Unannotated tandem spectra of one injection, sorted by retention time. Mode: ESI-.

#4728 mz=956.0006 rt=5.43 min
strong (>30%): 141.019
medium (5-30%): 615.001 614.974 598.970 305.008 223.019 59.014
weak (<5%): 778.963 709.036 697.002 628.036 615.015 614.946 516.938 450.968 388.017

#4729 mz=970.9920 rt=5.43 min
strong (>30%): 889.014 820.992 807.999 806.981 806.949 725.008 724.985 724.936 657.009 656.977 642.963 560.970 387.016 223.015 141.014
medium (5-30%): 888.968 820.955 807.943 739.013 738.971 725.984 643.982 614.939 574.991 574.958 478.970 410.980

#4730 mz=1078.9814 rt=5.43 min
strong (>30%): 305.018 141.019
medium (5-30%): 958.999 958.968 958.933 876.989 876.951 854.946 806.989 794.983 794.963 772.982 772.959 724.970 690.980 574.998 387.033 387.016 304.979 223.019 48.052 48.033

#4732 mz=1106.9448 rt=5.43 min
strong (>30%): 1106.955 1024.966 1008.978 942.996 942.953 942.927 926.979 844.963 762.963 305.023
medium (5-30%): 1090.978 1024.993 1024.885 943.026 927.946 883.024 861.021 860.942 778.991 778.955 762.983 680.929 633.018 598.946 469.022 387.022 223.023 141.012

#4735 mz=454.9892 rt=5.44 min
strong (>30%): 141.024 127.002
medium (5-30%): 208.999 59.018 59.012
weak (<5%): 223.016 128.032 128.007 127.987

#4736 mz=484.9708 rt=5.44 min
strong (>30%): 141.017
medium (5-30%): 223.018 59.017
weak (<5%): 142.024

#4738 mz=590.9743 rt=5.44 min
strong (>30%): 328.981 141.016
medium (5-30%): 410.993 410.970 387.025 345.014 305.023 263.010 246.980 223.016 181.013
weak (<5%): 547.265 434.932 427.010 409.007 368.996 367.052 367.031 344.965 329.971 306.026 286.967 285.054 284.047 204.970 99.009 59.017 59.011

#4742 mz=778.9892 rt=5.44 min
strong (>30%): 614.989 532.972 492.994 450.963 410.975 328.981 141.019
medium (5-30%): 762.950 680.949 657.003 614.944 598.937 575.016 574.979 516.965 516.939 492.957 434.976 411.984 369.001 368.963 328.999 328.961 305.019 304.999 246.982 223.018 59.012

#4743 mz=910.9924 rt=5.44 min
strong (>30%): 532.981 469.044 305.023 305.006 141.019
medium (5-30%): 769.040 697.008 633.027 614.968 567.001 551.035 551.015 500.020 492.985 468.996 410.993 410.973 387.020 387.006 328.971 223.011

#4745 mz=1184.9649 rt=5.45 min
strong (>30%): 1143.951 1124.964 1102.969 1102.922 1061.960 1042.942 141.016
medium (5-30%): 1154.903 1143.913 1064.957 1062.967 1062.935 1061.932 1042.974 1020.928 960.977 860.944 305.011 223.028 223.013 86.974 86.930 71.049 71.034 70.999 59.016 56.023 56.019

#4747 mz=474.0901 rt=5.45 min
strong (>30%): 228.086 146.085 141.019
medium (5-30%): 311.068 246.982 212.088

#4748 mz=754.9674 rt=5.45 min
strong (>30%): 574.989 492.988 410.984
medium (5-30%): 508.942 411.990 328.994 146.085 141.014
weak (<5%): 656.989 590.962 508.958 493.977 492.944 469.017 427.062 427.018 426.969 426.949 424.988 387.025 366.038 345.017 329.979 305.019 246.982 228.080 223.011 141.026

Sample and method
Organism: Homo sapiens
Acquired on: ABI Sciex 6600 TripleTOF
Run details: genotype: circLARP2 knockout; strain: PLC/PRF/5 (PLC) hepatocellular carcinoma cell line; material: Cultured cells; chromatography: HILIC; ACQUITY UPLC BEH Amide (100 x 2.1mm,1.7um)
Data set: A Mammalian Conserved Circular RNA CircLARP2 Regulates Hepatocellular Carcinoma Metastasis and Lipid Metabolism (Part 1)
